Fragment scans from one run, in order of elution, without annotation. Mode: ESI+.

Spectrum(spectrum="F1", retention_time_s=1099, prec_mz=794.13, masses=[491.0342, 493.4294, 495.6677, 501.7250, 509.5370, 514.4913, 521.6913, 523.5312, 603.5002, 604.5425, 605.5462, 695.6207, 708.5815, 723.2576, 732.7295, 733.6792, 735.7287, 747.6419, 749.5268, 750.3588, 760.6415, 761.7499, 762.4487, 763.4334, 775.0325, 776.7278, 779.5578, 782.6194], heights=[31, 29, 25, 27, 25, 25, 30, 26, 24, 20, 33, 24, 25, 38, 33, 48, 45, 27, 24, 25, 29, 36, 21, 32, 53, 100, 27, 25])

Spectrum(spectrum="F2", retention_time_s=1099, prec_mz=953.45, masses=[553.2103, 554.1799, 607.3123, 625.1890, 626.1928, 643.1428, 644.1484, 675.1848, 676.2198], heights=[18, 3, 5, 100, 13, 58, 7, 60, 7])

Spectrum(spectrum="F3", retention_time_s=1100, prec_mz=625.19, masses=[521.1956, 548.2504, 549.2254, 553.2237, 554.2955, 565.2009, 566.2283, 593.1943, 607.2010, 608.3217], heights=[3, 2, 15, 100, 10, 6, 3, 14, 59, 6])

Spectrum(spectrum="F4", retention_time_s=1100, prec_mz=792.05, masses=[415.2878, 441.2433, 494.4464, 506.0391, 507.5720, 508.4094, 509.1782, 534.1971, 535.3897, 536.3727, 539.0261, 575.7078, 619.3989, 669.3403, 693.3780, 694.2708, 719.4109, 720.6005, 731.3702, 732.6954, 734.5043, 747.4350, 759.0217, 760.1940, 760.9842, 772.4527, 773.7891, 774.9570], heights=[27, 28, 27, 32, 30, 38, 29, 100, 24, 29, 28, 21, 31, 23, 20, 27, 25, 19, 23, 22, 39, 39, 39, 19, 24, 51, 87, 53])

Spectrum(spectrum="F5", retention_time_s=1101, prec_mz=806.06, masses=[535.3387, 549.6396, 577.1415, 591.3470, 603.4361, 611.4326, 612.3007, 617.0552, 617.7386, 632.6497, 633.6503, 644.7338, 664.4265, 665.3900, 667.5661, 745.3116, 746.3956, 747.2929, 760.6093, 764.5148, 769.7575, 771.0018, 774.2674, 776.3964, 786.3371, 787.4926, 788.6743, 792.8666], heights=[45, 21, 17, 30, 15, 33, 23, 22, 32, 27, 15, 17, 21, 15, 18, 17, 25, 20, 21, 17, 14, 20, 16, 14, 19, 81, 100, 26])

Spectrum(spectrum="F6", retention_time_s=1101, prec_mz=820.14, masses=[327.2390, 463.2637, 515.3105, 523.6676, 536.6115, 537.3413, 538.3585, 547.3377, 549.5436, 575.6027, 603.5586, 617.6634, 626.3455, 631.6655, 643.6882, 648.8837, 736.9591, 745.6447, 746.6179, 747.5809, 759.2814, 762.9391, 773.7927, 784.7999, 788.4352, 801.2443, 802.3773, 803.2535], heights=[15, 22, 11, 15, 9, 39, 13, 14, 25, 12, 100, 15, 11, 42, 14, 9, 12, 14, 9, 13, 10, 17, 8, 11, 10, 17, 25, 55])

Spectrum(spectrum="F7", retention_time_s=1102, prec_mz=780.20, masses=[647.4938, 648.3578, 649.2749, 664.4226, 675.2667, 676.4281, 682.5681, 704.2357, 705.4787, 707.3080, 708.3495, 709.4246, 719.3397, 720.5060, 721.3782, 730.3939, 731.1882, 735.4964, 736.2377, 737.4457, 748.3163, 749.4284, 761.4792, 762.4834, 763.3881, 765.4307, 766.3007], heights=[6, 12, 9, 3, 41, 22, 2, 7, 2, 91, 41, 4, 4, 6, 4, 8, 4, 2, 5, 5, 100, 47, 2, 5, 4, 10, 4])

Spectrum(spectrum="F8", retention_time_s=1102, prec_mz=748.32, masses=[630.2366, 647.4753, 650.7162, 675.2996, 676.4639, 677.4877, 704.4525, 705.2914, 720.4350, 721.4279, 729.3959, 730.4329, 731.4424, 733.0630], heights=[2, 7, 5, 100, 70, 4, 17, 4, 4, 4, 3, 30, 17, 3])

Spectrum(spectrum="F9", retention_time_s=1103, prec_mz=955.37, masses=[553.2550, 554.2870, 555.2714, 607.1795, 608.2892, 625.1607, 626.1920, 627.2161, 643.1677, 644.1913, 645.2709, 675.2465, 676.2375, 677.2752], heights=[13, 8, 4, 3, 3, 100, 53, 23, 69, 36, 15, 79, 36, 14])

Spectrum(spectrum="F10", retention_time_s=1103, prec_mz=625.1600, masses=[521.1480, 548.1575, 549.2254, 550.3397, 553.1950, 554.2231, 565.2119, 566.2375, 593.2429, 594.1772, 607.2065, 608.2772], heights=[2, 2, 14, 8, 100, 39, 5, 7, 16, 9, 51, 27])

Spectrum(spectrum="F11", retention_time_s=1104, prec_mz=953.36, masses=[553.2837, 570.1595, 607.3154, 625.1916, 643.1414, 675.2090], heights=[16, 2, 6, 100, 64, 81])

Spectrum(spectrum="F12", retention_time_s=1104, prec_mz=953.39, masses=[553.2371, 593.3114, 607.2053, 625.1716, 626.1430, 643.1539, 675.2401], heights=[17, 2, 6, 100, 3, 60, 61])

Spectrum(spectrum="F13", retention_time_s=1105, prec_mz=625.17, masses=[521.2516, 548.1682, 549.2521, 553.2252, 565.1911, 566.1879, 593.1932, 607.1855], heights=[3, 2, 16, 100, 8, 2, 17, 62])

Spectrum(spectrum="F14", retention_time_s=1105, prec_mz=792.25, masses=[437.3985, 441.1545, 463.5497, 506.6191, 513.3165, 534.3620, 548.8611, 603.6805, 619.4640, 652.5189, 694.3557, 695.1484, 706.7578, 718.2619, 723.5117, 730.9247, 732.4104, 733.0391, 749.0165, 759.3326, 761.2963, 765.2337, 772.9344, 773.7244, 774.4575, 775.5351, 781.7513, 783.3903], heights=[20, 36, 23, 23, 21, 58, 21, 100, 30, 20, 22, 20, 20, 23, 22, 29, 39, 21, 40, 22, 80, 38, 55, 36, 23, 73, 44, 25])

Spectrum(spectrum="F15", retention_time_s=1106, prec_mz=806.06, masses=[413.3768, 535.5468, 549.5007, 577.3226, 591.3544, 611.2580, 612.3232, 615.5081, 617.6050, 632.6037, 633.4807, 641.9063, 661.1992, 662.3539, 665.5947, 734.4532, 745.3469, 748.2892, 758.9664, 759.6564, 769.0317, 770.0869, 772.2011, 773.1848, 786.6929, 787.4557, 788.4077, 789.2951], heights=[13, 13, 16, 17, 11, 40, 11, 20, 16, 19, 12, 17, 32, 15, 14, 12, 32, 14, 29, 19, 15, 23, 12, 17, 41, 100, 33, 25])

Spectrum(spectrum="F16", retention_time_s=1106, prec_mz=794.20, masses=[493.3717, 494.4458, 521.4959, 537.9747, 599.2127, 603.7883, 604.6293, 653.6934, 702.1773, 720.2620, 730.7757, 757.8434, 761.6185, 775.4833, 776.2674], heights=[6, 4, 2, 2, 2, 24, 100, 3, 3, 3, 2, 2, 3, 22, 30])

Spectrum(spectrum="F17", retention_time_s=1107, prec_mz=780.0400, masses=[639.5645, 647.2921, 648.3143, 649.2908, 674.0623, 675.2592, 676.4736, 677.4760, 703.3904, 704.4250, 705.3454, 707.2869, 708.3770, 718.6031, 719.4064, 720.3699, 721.2382, 730.3876, 731.4309, 737.2089, 747.6434, 748.2951, 749.3066, 751.5669, 762.3624, 763.6993, 765.6667, 766.3849], heights=[6, 3, 13, 14, 3, 40, 29, 5, 5, 6, 5, 82, 57, 4, 4, 10, 11, 8, 9, 4, 5, 100, 62, 4, 8, 4, 5, 5])

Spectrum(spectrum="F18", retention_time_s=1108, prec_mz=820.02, masses=[327.2345, 463.2455, 515.2962, 519.4802, 521.4834, 537.3657, 538.3101, 541.2146, 547.4558, 548.7822, 549.6631, 575.6326, 603.5302, 604.5161, 625.1487, 626.2979, 679.8558, 744.9979, 745.6326, 746.4803, 759.8011, 772.4702, 784.5176, 787.3198, 801.5203, 802.4427, 803.3773, 805.8803], heights=[6, 14, 10, 3, 3, 22, 4, 4, 7, 3, 9, 4, 100, 11, 10, 7, 5, 3, 7, 3, 4, 4, 7, 3, 26, 15, 3, 4])

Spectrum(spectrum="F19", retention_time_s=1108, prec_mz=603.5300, masses=[177.0620, 181.1035, 190.9724, 193.0951, 201.2065, 215.1154, 251.2959, 265.3089, 321.2527, 385.4442, 493.3973, 529.5057], heights=[3, 4, 5, 3, 4, 4, 2, 100, 10, 3, 5, 21])

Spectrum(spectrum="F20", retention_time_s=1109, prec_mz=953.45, masses=[553.2875, 607.2816, 625.1746, 626.1511, 643.1165, 644.2037, 673.3952, 674.2820, 675.2720, 676.3674], heights=[15, 6, 100, 7, 72, 2, 2, 6, 77, 2])

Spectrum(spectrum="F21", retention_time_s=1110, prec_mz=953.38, masses=[553.2301, 570.2925, 607.3461, 625.1697, 643.1647, 675.2123], heights=[17, 2, 6, 100, 63, 65])

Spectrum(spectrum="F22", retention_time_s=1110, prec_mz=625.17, masses=[521.1827, 548.3133, 549.2634, 553.2240, 565.1699, 566.2650, 581.3928, 593.2751, 607.2386], heights=[3, 3, 17, 100, 9, 3, 2, 16, 66])

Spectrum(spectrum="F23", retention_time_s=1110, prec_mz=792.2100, masses=[441.4001, 443.2434, 493.4658, 508.2203, 508.8587, 515.5330, 519.9030, 534.4922, 535.4478, 537.2982, 538.3436, 563.3514, 603.6378, 619.4583, 627.4175, 707.3089, 719.3853, 730.7095, 732.5621, 733.7587, 744.9937, 749.6184, 755.8561, 757.2819, 772.8721, 773.6380, 774.5991, 775.5158], heights=[5, 6, 12, 8, 9, 6, 7, 20, 6, 14, 7, 11, 100, 12, 7, 6, 16, 10, 6, 6, 10, 12, 5, 8, 8, 11, 23, 23])

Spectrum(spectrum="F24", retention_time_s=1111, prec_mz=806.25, masses=[301.1720, 311.1732, 437.3886, 469.4709, 477.3592, 535.4908, 551.2958, 567.1915, 591.1567, 591.7810, 611.4252, 617.5406, 641.2003, 661.3645, 663.8779, 666.3690, 668.7842, 720.8565, 733.3735, 744.7827, 745.6315, 769.5042, 773.8209, 775.4276, 786.8017, 787.4862, 788.9471, 789.9050], heights=[12, 12, 10, 12, 15, 35, 19, 11, 20, 11, 14, 77, 16, 51, 12, 11, 11, 11, 20, 11, 15, 12, 15, 15, 16, 100, 16, 14])

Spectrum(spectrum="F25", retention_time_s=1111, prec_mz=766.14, masses=[522.3882, 577.6705, 579.0670, 593.7606, 619.5825, 622.4796, 625.5255, 668.2938, 681.7610, 692.3555, 693.7604, 694.8094, 695.4548, 704.7260, 705.8249, 708.4070, 711.3161, 722.2379, 723.5201, 734.1141, 735.3630, 736.7306, 746.5303, 747.4774, 748.4318, 749.4317, 754.5529, 758.0170], heights=[26, 94, 31, 30, 26, 28, 43, 40, 33, 67, 41, 49, 29, 71, 36, 34, 30, 37, 40, 29, 43, 46, 68, 44, 100, 59, 30, 35])

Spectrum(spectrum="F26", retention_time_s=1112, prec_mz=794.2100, masses=[603.8104, 604.6016, 758.4954, 774.3843, 775.9322], heights=[23, 100, 2, 2, 51])

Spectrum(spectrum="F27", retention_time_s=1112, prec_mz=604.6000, masses=[164.1564, 191.2008, 192.1473, 193.2028, 229.0788, 236.9316, 248.1217, 257.0990, 265.1967, 303.3159, 321.3919, 322.3297, 335.3439, 339.3106, 428.8576, 512.5472, 530.4977], heights=[3, 7, 3, 6, 2, 6, 17, 3, 100, 15, 35, 31, 4, 2, 5, 4, 42])

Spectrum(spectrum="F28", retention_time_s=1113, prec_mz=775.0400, masses=[339.2069, 491.1230, 495.1598, 507.4615, 508.3611, 521.4265, 524.1772, 579.6014, 580.5068, 601.5807, 602.5607, 619.5612, 682.5118, 693.6481, 701.6004, 703.2601, 704.4207, 713.3528, 714.3673, 715.2827, 716.2652, 717.2350, 731.3121, 743.1595, 755.5779, 756.4982, 757.5568, 761.0453], heights=[21, 32, 39, 26, 36, 37, 34, 97, 53, 100, 72, 28, 26, 23, 28, 38, 31, 22, 24, 29, 24, 22, 22, 25, 40, 64, 66, 31])

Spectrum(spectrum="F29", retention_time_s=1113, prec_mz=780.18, masses=[648.3706, 649.3469, 675.3266, 676.3989, 677.3431, 692.5257, 695.4773, 702.5925, 704.1332, 705.2579, 706.0175, 707.3314, 708.2937, 709.2448, 718.1852, 719.3262, 720.5449, 721.5429, 730.3656, 731.4222, 736.5278, 737.5863, 741.4022, 748.2829, 749.2455, 750.9630, 762.2294, 763.4648], heights=[11, 5, 42, 38, 4, 4, 3, 3, 11, 6, 5, 85, 54, 3, 4, 7, 20, 7, 9, 10, 6, 4, 3, 100, 43, 6, 13, 4])

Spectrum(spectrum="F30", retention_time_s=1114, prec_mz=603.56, masses=[177.1281, 181.0838, 187.2111, 191.1947, 201.1460, 223.0960, 248.3008, 265.2397, 279.2178, 285.3091, 303.2495, 305.0888, 321.3819, 323.1987, 393.1776, 416.2187, 417.3142, 440.4156, 447.2817, 511.6651, 529.5925, 530.6332, 543.1060, 562.4214, 567.2460, 585.2741, 587.3375, 588.5574], heights=[5, 3, 4, 2, 3, 2, 7, 100, 2, 2, 8, 3, 35, 7, 2, 3, 5, 2, 6, 6, 28, 5, 4, 2, 4, 5, 66, 2])

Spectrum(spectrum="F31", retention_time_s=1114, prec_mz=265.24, masses=[80.9937, 82.8701, 85.1207, 92.9020, 95.0197, 96.9954, 106.8715, 109.0224, 110.9527, 113.1190, 121.0507, 123.0195, 135.0961, 148.9741, 151.1445, 163.0072, 168.0845, 177.2148, 191.0910, 205.0098, 206.0027, 247.2628, 248.2912], heights=[33, 9, 4, 9, 25, 12, 5, 27, 20, 4, 24, 13, 30, 24, 24, 14, 5, 7, 11, 3, 3, 100, 19])

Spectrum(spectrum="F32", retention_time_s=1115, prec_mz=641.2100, masses=[537.2762, 538.3832, 597.2198, 613.2385, 614.3070], heights=[11, 2, 3, 100, 13])

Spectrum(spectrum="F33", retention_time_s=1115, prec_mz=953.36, masses=[553.2604, 607.3022, 625.1647, 626.2491, 643.1602, 675.2635], heights=[17, 6, 100, 2, 65, 64])

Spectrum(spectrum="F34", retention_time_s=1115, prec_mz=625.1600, masses=[521.3120, 548.1862, 549.2435, 553.2297, 565.1810, 566.2526, 581.3271, 593.2618, 607.2095], heights=[3, 4, 17, 100, 7, 2, 2, 18, 75])

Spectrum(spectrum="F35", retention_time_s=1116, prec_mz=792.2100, masses=[237.2647, 435.2686, 437.2305, 463.2159, 506.2736, 513.2016, 515.4218, 519.4029, 537.3431, 549.2227, 595.3313, 617.6644, 669.2341, 684.9240, 689.2169, 707.5812, 713.3852, 714.9813, 719.3477, 723.6817, 726.0558, 731.6070, 745.7129, 759.1005, 760.8016, 773.3940, 774.5097, 775.5643], heights=[29, 30, 27, 41, 33, 31, 61, 48, 42, 28, 33, 29, 29, 37, 32, 37, 60, 52, 100, 31, 31, 37, 68, 75, 27, 65, 97, 88])

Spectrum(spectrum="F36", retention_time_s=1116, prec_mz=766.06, masses=[267.3313, 467.4865, 493.3303, 522.5748, 550.6542, 592.5729, 593.6793, 625.3986, 641.3170, 661.4924, 663.5759, 668.5799, 669.4161, 680.2968, 681.2568, 692.3208, 694.6335, 706.3183, 712.5007, 723.3491, 730.6697, 732.4305, 733.6048, 745.5945, 746.6906, 747.6999, 748.7271, 753.4393], heights=[13, 14, 11, 14, 11, 32, 12, 14, 11, 18, 31, 12, 11, 11, 15, 12, 10, 11, 13, 29, 12, 20, 15, 12, 49, 100, 33, 14])

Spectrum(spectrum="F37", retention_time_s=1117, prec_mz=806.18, masses=[533.6715, 549.3643, 551.4150, 561.4179, 591.5517, 603.6374, 611.2823, 615.6229, 616.6707, 661.4202, 662.4612, 665.1712, 727.4565, 733.8425, 745.3867, 746.3653, 759.4520, 760.4029, 762.5966, 769.3111, 770.5493, 773.3785, 774.3475, 778.4475, 787.3874, 788.4180, 789.4771, 796.9602], heights=[6, 6, 12, 5, 7, 10, 21, 5, 22, 43, 11, 5, 5, 5, 12, 9, 27, 10, 5, 7, 7, 8, 5, 5, 100, 56, 11, 11])

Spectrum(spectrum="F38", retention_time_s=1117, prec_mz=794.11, masses=[603.7299, 604.6056, 758.4081, 774.1448, 775.0128, 776.0655], heights=[36, 100, 4, 2, 18, 42])

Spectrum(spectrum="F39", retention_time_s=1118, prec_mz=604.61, masses=[176.9336, 178.0854, 191.1315, 247.2304, 248.3118, 263.1691, 265.2120, 266.2983, 303.3304, 304.2126, 321.3803, 323.3052, 336.3055, 340.0128, 433.5103, 460.9066, 480.4892, 512.4066, 529.7170, 530.6554, 547.6636, 548.2675], heights=[8, 3, 4, 27, 14, 3, 100, 56, 11, 4, 32, 3, 3, 3, 2, 2, 2, 2, 6, 34, 2, 3])

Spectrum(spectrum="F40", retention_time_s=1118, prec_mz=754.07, masses=[467.4626, 469.3811, 484.4477, 495.4041, 497.5599, 499.3454, 523.9268, 525.4030, 527.4291, 565.4890, 574.6148, 595.6298, 648.2747, 651.2101, 693.4741, 695.2158, 697.6934, 709.3105, 716.3841, 721.3198, 722.0446, 726.4416, 731.8386, 734.6491, 735.4131, 736.4948, 737.6092, 752.5629], heights=[11, 100, 14, 10, 11, 14, 14, 12, 16, 44, 9, 9, 12, 9, 24, 14, 14, 19, 11, 10, 10, 9, 8, 26, 12, 18, 20, 13])

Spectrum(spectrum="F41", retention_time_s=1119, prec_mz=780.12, masses=[496.3656, 555.5724, 639.7599, 648.3625, 649.3572, 650.3597, 675.3842, 676.4014, 680.4997, 689.4955, 704.3856, 707.3235, 708.3835, 719.3855, 720.4868, 721.5320, 723.7789, 730.5302, 731.2972, 733.6391, 734.4669, 748.2902, 749.3442, 750.5928, 760.6368, 761.5037, 762.4715, 765.6916], heights=[5, 4, 4, 14, 6, 10, 41, 19, 8, 5, 27, 100, 62, 11, 13, 8, 6, 6, 5, 6, 5, 98, 44, 6, 7, 28, 16, 9])

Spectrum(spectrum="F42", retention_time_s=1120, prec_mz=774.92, masses=[445.3320, 448.4178, 490.3229, 497.4554, 503.4384, 518.7576, 520.0901, 536.9858, 579.5861, 580.5558, 581.6141, 601.5807, 602.6500, 675.5768, 689.4881, 701.6459, 713.6151, 714.6287, 717.3763, 719.5560, 729.8413, 730.8428, 742.9306, 748.0438, 753.2532, 755.5367, 757.2250, 773.2091], heights=[35, 27, 19, 44, 42, 37, 18, 28, 100, 17, 18, 69, 22, 17, 26, 20, 20, 26, 30, 21, 17, 23, 27, 42, 20, 40, 29, 20])

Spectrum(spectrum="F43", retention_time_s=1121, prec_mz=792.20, masses=[352.9392, 375.2485, 383.3438, 401.4719, 463.4012, 475.4552, 489.4106, 511.2520, 515.4695, 522.8321, 530.5404, 531.5684, 537.4617, 599.3940, 603.5416, 619.6385, 627.6978, 639.4836, 707.5912, 719.6204, 720.3675, 733.5543, 734.6579, 757.7084, 772.5943, 773.4578, 774.3878, 775.4217], heights=[21, 17, 21, 24, 51, 15, 17, 16, 25, 21, 14, 14, 85, 15, 46, 13, 17, 41, 14, 71, 18, 13, 30, 19, 20, 33, 14, 100])

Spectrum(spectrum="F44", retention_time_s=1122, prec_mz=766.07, masses=[465.3363, 467.3898, 469.3761, 488.9726, 493.2302, 539.1118, 547.8071, 549.7098, 575.5798, 576.5584, 577.5504, 578.5499, 592.4050, 608.6125, 625.6848, 634.7429, 663.6976, 695.3365, 704.4608, 729.3614, 730.7148, 732.4472, 737.3365, 746.9463, 747.9439, 749.0590, 750.2294, 751.1208], heights=[4, 6, 4, 3, 5, 5, 5, 5, 65, 6, 100, 4, 5, 4, 5, 3, 4, 4, 3, 7, 4, 6, 3, 61, 7, 22, 4, 4])

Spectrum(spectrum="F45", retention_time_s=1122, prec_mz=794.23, masses=[577.5812, 603.6722, 604.6385, 758.4959, 775.2378, 776.2097], heights=[3, 23, 100, 3, 14, 37])

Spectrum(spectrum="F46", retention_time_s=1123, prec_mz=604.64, masses=[164.0426, 187.1225, 192.1992, 195.2178, 220.1885, 223.2255, 237.8164, 247.2148, 248.2299, 265.1603, 266.2498, 303.3177, 321.3181, 322.3114, 340.3098, 445.5317, 530.0078, 530.6649, 550.4666], heights=[3, 6, 2, 4, 4, 3, 5, 34, 24, 100, 49, 7, 30, 8, 2, 2, 37, 21, 2])

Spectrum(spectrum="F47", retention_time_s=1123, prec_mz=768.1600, masses=[577.5906, 578.6122, 748.3251, 749.0811, 750.1096], heights=[100, 83, 7, 53, 20])

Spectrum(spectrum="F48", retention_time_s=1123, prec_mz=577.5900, masses=[159.1699, 163.1249, 164.1843, 165.0944, 165.9649, 177.1755, 178.8005, 191.1516, 209.2649, 221.1660, 224.2318, 237.1027, 239.1731, 240.2162, 247.2876, 248.2980, 265.2252, 266.1268, 266.9904, 275.2711, 294.1883, 297.3035, 303.8529, 322.2093, 341.3545, 486.8336, 503.5654, 504.4675], heights=[4, 8, 4, 3, 5, 4, 4, 3, 7, 3, 2, 13, 35, 9, 39, 8, 100, 16, 4, 3, 4, 7, 7, 10, 2, 4, 29, 5])

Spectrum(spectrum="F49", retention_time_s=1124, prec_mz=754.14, masses=[343.3297, 379.7421, 422.0632, 433.1130, 457.2290, 467.4777, 469.4210, 470.4537, 473.2209, 482.3868, 487.9416, 495.2037, 525.4406, 527.5557, 564.6286, 601.5827, 614.4751, 617.7872, 655.6078, 672.7621, 693.7775, 707.6368, 709.6358, 715.6984, 720.5573, 734.6683, 735.3763, 744.5583], heights=[8, 10, 13, 7, 9, 13, 100, 11, 8, 7, 18, 15, 29, 13, 9, 8, 10, 8, 13, 8, 19, 9, 13, 8, 11, 26, 31, 7])

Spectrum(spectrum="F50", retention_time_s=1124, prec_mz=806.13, masses=[291.3639, 417.4322, 537.2762, 547.2903, 551.4096, 565.7154, 573.2673, 577.5295, 603.6132, 611.2625, 612.2086, 615.6774, 616.6645, 660.6704, 661.3649, 662.3018, 666.2319, 734.2228, 744.1937, 745.2405, 746.5370, 748.7120, 759.4557, 769.4437, 775.5776, 787.3232, 788.4492, 789.4663], heights=[4, 5, 3, 3, 5, 6, 4, 3, 3, 53, 12, 11, 11, 4, 35, 16, 3, 4, 3, 12, 3, 3, 41, 4, 4, 100, 39, 4])

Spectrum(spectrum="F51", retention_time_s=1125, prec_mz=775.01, masses=[442.3575, 503.3075, 508.5056, 516.1552, 521.3408, 577.6013, 578.8026, 579.5615, 580.5251, 599.5226, 600.5565, 601.5789, 602.5262, 603.3811, 604.3220, 619.6721, 632.6310, 701.5685, 713.5110, 714.4385, 715.2150, 717.4891, 719.4437, 731.6817, 742.0434, 755.6810, 756.6285, 757.4921], heights=[5, 8, 5, 5, 6, 12, 27, 100, 20, 7, 7, 75, 16, 5, 4, 10, 5, 4, 9, 10, 5, 5, 8, 4, 11, 31, 15, 19])

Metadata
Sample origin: Prochlorococcus marinus
Acquired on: LTQ XL
Preparation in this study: Total lipid extract of culture; LTQ XL mass spectrometry, positive ion mode.
Extract: total lipid extract
Method: LTQ XL, positive mode
Strain: MIT 9215
Material: culture cells
Data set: Prochlorococcus marinus str. MIT 9215 TLE positive mode
Tags: Cyanobacteria, intact polar lipids, Prochlorococcus
MassIVE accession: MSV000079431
